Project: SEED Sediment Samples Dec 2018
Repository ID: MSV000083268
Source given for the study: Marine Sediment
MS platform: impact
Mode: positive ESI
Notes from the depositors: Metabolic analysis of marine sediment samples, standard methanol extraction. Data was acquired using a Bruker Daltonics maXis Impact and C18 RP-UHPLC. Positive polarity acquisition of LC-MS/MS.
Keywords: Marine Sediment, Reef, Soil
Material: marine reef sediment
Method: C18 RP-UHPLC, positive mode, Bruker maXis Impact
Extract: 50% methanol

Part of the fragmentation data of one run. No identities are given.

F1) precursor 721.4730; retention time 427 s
40-100% at m/z 721.4705.
0-10% at m/z 200.9518 216.9259 307.2660 308.2690 718.4416 718.4725 719.4543.

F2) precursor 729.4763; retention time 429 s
40-100% at m/z 729.4769.
0-10% at m/z 200.9544 227.1981 262.9207 709.7632 727.4635.

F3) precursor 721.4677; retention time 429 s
40-100% at m/z 721.4714.
10-40% at m/z 719.4302.
0-10% at m/z 200.9530 242.9396 307.2662 718.4030 719.4924.

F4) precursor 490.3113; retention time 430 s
40-100% at m/z 490.3112.
10-40% at m/z 487.3235.
0-10% at m/z 90.9774 133.0840 158.9618 216.9254 226.9618 265.0818 354.0752 487.8032 488.3296.

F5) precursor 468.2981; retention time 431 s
40-100% at m/z 468.2980.
0-10% at m/z 89.0597 140.0660.

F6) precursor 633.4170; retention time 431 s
40-100% at m/z 633.4188.
10-40% at m/z 226.9514.
0-10% at m/z 307.2607 614.6058 630.3748 631.3848.

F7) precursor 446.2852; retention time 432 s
40-100% at m/z 446.2850.
10-40% at m/z 443.3028 443.3331.
0-10% at m/z 133.1003.

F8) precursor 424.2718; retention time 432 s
40-100% at m/z 424.2722.
10-40% at m/z 90.9770.

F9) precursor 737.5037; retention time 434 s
40-100% at m/z 737.5029.
0-10% at m/z 200.9528 216.9216 226.9491 303.2343 307.2643 694.0817 694.4110 700.4345 734.4442 735.4203.

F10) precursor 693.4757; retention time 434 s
40-100% at m/z 693.4767.
0-10% at m/z 303.2278 437.1928 438.1999 690.3890.

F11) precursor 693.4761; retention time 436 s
40-100% at m/z 693.4764.
10-40% at m/z 226.9521.
0-10% at m/z 89.0604 90.9750 216.9228 307.2613 437.1982 650.0444 690.3853 690.9146 691.4039.

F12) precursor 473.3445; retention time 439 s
40-100% at m/z 473.3456.
10-40% at m/z 471.2396.
0-10% at m/z 158.9653 200.9523.

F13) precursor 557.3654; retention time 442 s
40-100% at m/z 557.3657.
0-10% at m/z 158.9627 216.9230 275.1479 331.1711 555.3420.

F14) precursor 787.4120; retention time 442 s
40-100% at m/z 787.4138.
0-10% at m/z 90.9774 133.0842 174.9534 200.9547 226.9539 768.7962 785.4836.

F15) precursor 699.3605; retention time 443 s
40-100% at m/z 699.3598.
0-10% at m/z 226.9506 654.7257 655.0524 679.3820 697.4327.

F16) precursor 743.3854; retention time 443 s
40-100% at m/z 743.3870.
0-10% at m/z 158.9653 200.9527 216.9194 226.9564 404.9143 699.0638 699.4240 723.4291 741.4603.

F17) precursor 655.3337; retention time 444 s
40-100% at m/z 655.3342.
0-10% at m/z 158.9653.

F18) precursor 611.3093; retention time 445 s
40-100% at m/z 611.3077.
0-10% at m/z 200.9531.

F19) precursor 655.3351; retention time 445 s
40-100% at m/z 655.3344.
0-10% at m/z 158.9617 200.9510 227.2028 481.2597 596.3561 610.6887 652.9086 653.3901.

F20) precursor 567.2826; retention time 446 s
40-100% at m/z 567.2820.
0-10% at m/z 227.1998.

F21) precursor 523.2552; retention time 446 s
40-100% at m/z 523.2549.

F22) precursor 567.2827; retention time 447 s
40-100% at m/z 567.2815.
0-10% at m/z 158.9638 226.9512 227.1989.

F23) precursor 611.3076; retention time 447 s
40-100% at m/z 200.9519 611.3057.
10-40% at m/z 64.9758 307.2639 566.6656 567.0062 567.3375 580.3473 596.3481.
0-10% at m/z 90.0623 90.9776 133.0867 607.8885 608.6927.

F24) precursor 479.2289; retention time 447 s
40-100% at m/z 479.2291.

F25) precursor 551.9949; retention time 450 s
40-100% at m/z 551.9944.
10-40% at m/z 227.1990 519.3300.
0-10% at m/z 158.9627 226.9530 307.2625 519.8235 520.3414 549.3302.

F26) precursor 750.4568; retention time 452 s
40-100% at m/z 750.4554.
0-10% at m/z 133.0865 158.9619 200.9551 216.9216 226.9526 307.2627 308.2697 684.4163 684.9139 714.4084 747.4218 747.4688 748.4720.

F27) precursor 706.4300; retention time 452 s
40-100% at m/z 706.4279.
0-10% at m/z 128.9534 133.0863 149.1302 158.9642 226.9507 307.2654 308.2689 309.2740 644.0042 670.4155 680.4130 703.4213 704.4075.

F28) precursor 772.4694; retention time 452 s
40-100% at m/z 772.4678.
0-10% at m/z 133.0863 158.9608 226.9514 255.2306 264.9277 307.2618 308.2690 436.8700 706.4247 706.9260 707.4275 768.7875 770.4601.

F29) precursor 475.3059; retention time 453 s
40-100% at m/z 475.3045.
0-10% at m/z 151.0849 200.9531 216.9209 333.1901 472.2990.

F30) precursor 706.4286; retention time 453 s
40-100% at m/z 706.4284.
0-10% at m/z 89.0590 158.9640 226.9498 302.2455 307.2650 507.2656 508.2788 525.2926 640.3928 640.8949 644.0092 670.4008 680.4012.

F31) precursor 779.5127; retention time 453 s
40-100% at m/z 779.5128.
0-10% at m/z 158.9631 232.9100 264.9268 305.2509 307.2659 507.2678 508.2705 750.4504 750.9579 777.4954.

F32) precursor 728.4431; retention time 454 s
40-100% at m/z 728.4415.
10-40% at m/z 255.2318.
0-10% at m/z 200.9520 216.9230 226.9529 256.2329 307.2636 507.2631 662.4013 662.9059 663.3939 724.7702 725.0926 725.9360.

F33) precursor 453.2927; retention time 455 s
40-100% at m/z 453.2922.
0-10% at m/z 103.0761.

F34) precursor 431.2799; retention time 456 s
40-100% at m/z 431.2787.
10-40% at m/z 90.9765 158.9666.
0-10% at m/z 226.9504 311.2972 429.2185 429.2630.

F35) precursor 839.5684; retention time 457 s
40-100% at m/z 839.5712.
0-10% at m/z 158.9654 226.9497 362.9280 772.4692 772.9761 773.4768 837.5156.

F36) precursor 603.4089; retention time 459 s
40-100% at m/z 603.4097.
0-10% at m/z 200.9527 226.9530 283.2653 533.1478 600.4001 601.3980 601.8595.

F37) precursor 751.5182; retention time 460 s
40-100% at m/z 751.5187.
0-10% at m/z 750.4566 750.9548.

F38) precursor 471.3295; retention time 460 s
40-100% at m/z 471.3282.
10-40% at m/z 468.3406.
0-10% at m/z 80.9494 469.3356 469.7843.

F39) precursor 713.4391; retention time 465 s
40-100% at m/z 713.4352.
10-40% at m/z 711.4698.
0-10% at m/z 128.9546 158.9634 200.9523 216.9226 283.2680 523.3544 571.8279.

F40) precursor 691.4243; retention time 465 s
40-100% at m/z 691.4238.
0-10% at m/z 128.9523 158.9644 216.9263 218.9204 226.9515 307.2657 437.1943 439.1924 549.3055 549.8172 620.4426 689.3707.

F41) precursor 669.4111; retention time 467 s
40-100% at m/z 669.4117.
10-40% at m/z 603.3717.
0-10% at m/z 90.9757 200.9521 278.2473 603.8656 604.3728 622.0304 632.3771 667.4061.

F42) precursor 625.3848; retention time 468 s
40-100% at m/z 622.0283.
10-40% at m/z 540.0043 623.0326 625.3848.
0-10% at m/z 393.9703 415.9741 477.9896 541.0100 558.0192.

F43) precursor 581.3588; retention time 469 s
40-100% at m/z 581.3578.
0-10% at m/z 133.0844 307.2630 308.2673.

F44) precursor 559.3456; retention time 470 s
40-100% at m/z 559.3449.
0-10% at m/z 307.2638.

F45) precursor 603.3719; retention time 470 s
40-100% at m/z 603.3701.
10-40% at m/z 537.3311.
0-10% at m/z 128.9539 133.0863 200.9521 218.9193 262.9248 537.8379 559.3535 559.8397 567.8434.

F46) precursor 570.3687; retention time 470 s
40-100% at m/z 537.3311 537.8356.
10-40% at m/z 538.3348.
0-10% at m/z 89.0611 128.9544 226.9501 275.1468 307.2651 437.2340 538.8337 567.3419 567.8382 568.3433 570.3665.

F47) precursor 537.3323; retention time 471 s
40-100% at m/z 537.3322.
0-10% at m/z 81.0704 95.0866 200.9523 307.2645.

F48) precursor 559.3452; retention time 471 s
40-100% at m/z 559.3453.
0-10% at m/z 109.1004 158.9626 226.9507 307.2653.

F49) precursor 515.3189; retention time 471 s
40-100% at m/z 515.3193.
0-10% at m/z 95.0851 109.1014 123.1185 128.9539 133.0868 307.2629 309.2775.

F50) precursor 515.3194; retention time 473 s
40-100% at m/z 515.3184.
0-10% at m/z 109.1003 123.1175 128.9549 307.2655.

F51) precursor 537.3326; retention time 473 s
40-100% at m/z 537.3304.
0-10% at m/z 128.9534 200.9535 216.9260 226.9527 262.9313 307.2643 471.7975 534.3177.

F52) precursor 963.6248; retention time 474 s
40-100% at m/z 963.6218.
0-10% at m/z 307.2588 308.2666.

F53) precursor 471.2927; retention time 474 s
40-100% at m/z 471.2915.
0-10% at m/z 307.2609.

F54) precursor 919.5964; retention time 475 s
40-100% at m/z 919.5971.
0-10% at m/z 919.4055.

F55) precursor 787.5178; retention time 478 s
40-100% at m/z 787.5174.

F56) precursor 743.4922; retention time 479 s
40-100% at m/z 743.4919.

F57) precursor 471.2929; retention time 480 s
40-100% at m/z 471.2914.
0-10% at m/z 64.9781 95.0874 140.0680 200.9515 307.2643.

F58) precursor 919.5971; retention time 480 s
40-100% at m/z 919.5964.

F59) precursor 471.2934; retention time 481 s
40-100% at m/z 471.2954.
10-40% at m/z 200.9493.

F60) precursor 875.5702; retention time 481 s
40-100% at m/z 875.5703.

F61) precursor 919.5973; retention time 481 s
40-100% at m/z 919.5955.
0-10% at m/z 226.9471 304.2597 310.9254 446.9022 644.0114 787.5253 788.5211.

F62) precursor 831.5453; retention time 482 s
40-100% at m/z 831.5440.

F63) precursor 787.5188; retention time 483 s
40-100% at m/z 787.5176.

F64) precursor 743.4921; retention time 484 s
40-100% at m/z 743.4916.

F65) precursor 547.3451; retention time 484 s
40-100% at m/z 547.3449.
0-10% at m/z 216.9221 283.2639 284.2665 307.2641 545.4047.

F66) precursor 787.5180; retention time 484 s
40-100% at m/z 787.5175.
0-10% at m/z 226.9498.

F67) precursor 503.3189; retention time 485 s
40-100% at m/z 503.3185.
0-10% at m/z 283.2635 284.2665.

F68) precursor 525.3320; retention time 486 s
40-100% at m/z 525.3319.
10-40% at m/z 523.3616.
0-10% at m/z 283.2621 284.2641 522.8321.

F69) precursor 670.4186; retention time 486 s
40-100% at m/z 670.4197.
0-10% at m/z 101.0605 190.9201 200.9538 216.9223 226.9510 622.0266 667.3816.

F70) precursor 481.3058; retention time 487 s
40-100% at m/z 481.3055.
0-10% at m/z 133.0822 158.9658 283.2639 287.1523 479.3325.

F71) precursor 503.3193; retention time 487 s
40-100% at m/z 503.3187.
0-10% at m/z 128.9553 283.2642.

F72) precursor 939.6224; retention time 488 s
40-100% at m/z 939.6227.
0-10% at m/z 158.9616 200.9510 226.9503 283.2610 284.2687.

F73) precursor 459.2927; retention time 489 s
40-100% at m/z 459.2918.
10-40% at m/z 283.2642.
0-10% at m/z 284.2653 457.3457.

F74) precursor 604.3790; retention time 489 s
40-100% at m/z 604.3787.
0-10% at m/z 89.0607 128.9503 133.0864 200.9531 216.9190 309.2782 310.2827 463.2502.

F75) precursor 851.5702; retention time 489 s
40-100% at m/z 851.5703.

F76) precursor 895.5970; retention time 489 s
40-100% at m/z 895.5977.
0-10% at m/z 200.9535 226.9508 283.2642 420.8779 852.8679.

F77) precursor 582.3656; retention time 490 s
40-100% at m/z 582.3661.
0-10% at m/z 309.2790.

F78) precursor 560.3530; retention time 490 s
40-100% at m/z 560.3531.
0-10% at m/z 309.2785 310.2792.

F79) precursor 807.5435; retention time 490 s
40-100% at m/z 807.5439.

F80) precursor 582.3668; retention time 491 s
40-100% at m/z 582.3660.
0-10% at m/z 200.9500 309.2757 310.2826 311.2924 516.8332.

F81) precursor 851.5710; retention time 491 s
40-100% at m/z 851.5718.
0-10% at m/z 158.9656 200.9527 226.9536 514.8890 538.3461 659.2883 719.4970 808.1648 808.4946 809.1818 819.0130 848.5338 849.5381.

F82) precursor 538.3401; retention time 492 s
40-100% at m/z 538.3399.
0-10% at m/z 200.9527 309.2784 310.2803.

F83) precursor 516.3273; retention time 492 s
40-100% at m/z 516.3264.
0-10% at m/z 309.2780 310.2814.

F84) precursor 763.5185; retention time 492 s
40-100% at m/z 763.5181.
0-10% at m/z 226.9510.

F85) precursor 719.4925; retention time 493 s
40-100% at m/z 719.4923.

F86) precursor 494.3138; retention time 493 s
40-100% at m/z 494.3139.
0-10% at m/z 89.0597 133.0859 309.2791 310.2806.

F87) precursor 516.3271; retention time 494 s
40-100% at m/z 516.3270.
0-10% at m/z 309.2733 310.2811 513.3473.

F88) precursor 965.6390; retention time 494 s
40-100% at m/z 965.6387.
0-10% at m/z 226.9509 309.2784.

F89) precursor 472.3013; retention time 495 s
40-100% at m/z 472.3000.
10-40% at m/z 200.9535.
0-10% at m/z 64.9780 89.0595 216.0993 309.2766 310.2859.

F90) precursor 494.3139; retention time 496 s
40-100% at m/z 494.3117.
10-40% at m/z 90.9755.
0-10% at m/z 128.9538 226.9525 492.7910.

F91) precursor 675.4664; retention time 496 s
40-100% at m/z 675.4657.
10-40% at m/z 200.9509.
0-10% at m/z 216.9205 226.9516 307.2601 336.9224 615.4218 672.4385 672.9276 673.4489.
